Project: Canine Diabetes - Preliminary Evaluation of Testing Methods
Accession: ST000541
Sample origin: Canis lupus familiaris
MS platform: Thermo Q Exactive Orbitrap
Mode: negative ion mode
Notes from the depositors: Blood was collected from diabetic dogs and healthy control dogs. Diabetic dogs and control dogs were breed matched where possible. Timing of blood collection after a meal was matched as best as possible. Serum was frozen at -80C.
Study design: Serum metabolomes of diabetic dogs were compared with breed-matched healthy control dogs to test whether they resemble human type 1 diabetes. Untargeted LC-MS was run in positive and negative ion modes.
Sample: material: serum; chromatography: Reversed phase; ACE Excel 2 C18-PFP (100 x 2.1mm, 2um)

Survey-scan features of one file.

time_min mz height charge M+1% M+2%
2.03 89.024 1.1e6 - - -
2.04 89.024 1.1e6 - - -
2.10 103.040 8.6e6 1 5 1
2.10 139.007 3.6e6 1 4 -
2.10 171.027 1.1e6 1 6 -
2.11 256.094 9.5e5 1 11 1
2.11 346.089 9.5e5 1 15 4
2.11 302.099 1.7e6 1 12 2
2.13 89.024 1.1e6 - - -
2.20 130.051 3.2e6 1 5 1
2.26 117.019 1.3e7 1 5 1
2.30 147.030 1.8e6 - - -
2.30 103.040 6.0e7 1 5 1
2.31 229.069 1.7e6 1 10 -
2.31 215.017 1.1e6 1 9 4
2.31 171.027 1.7e6 1 6 -
2.32 89.024 9.4e5 - - -
2.44 151.026 6.1e6 1 6 -
2.45 220.939 3.1e6 1 6 -
2.47 189.040 5.3e6 1 8 1
2.96 161.045 8.9e5 1 7 -
3.00 167.035 1.4e6 1 8 -
3.34 248.054 7.7e5 - - -
3.34 180.067 3.3e6 1 11 1
3.35 116.983 7.2e6 1 3 -
4.01 187.979 3.0e6 - - -
4.01 256.974 1.0e6 - - -
4.02 190.982 2.9e6 - - -
4.02 300.963 1.6e6 - - -
4.03 188.986 6.2e7 1 7 -
4.04 424.038 8.2e5 1 19 11
4.04 117.056 1.6e6 1 7 -
4.05 400.961 1.2e6 - - -
5.17 156.975 8.3e5 - - -
5.27 306.925 1.2e6 - - -
5.63 312.095 2.8e6 1 12 2
5.63 302.066 9.0e5 1 13 30
5.74 117.056 8.9e5 1 6 -
5.95 117.056 1.3e7 1 6 1
5.95 153.023 1.1e6 - - -
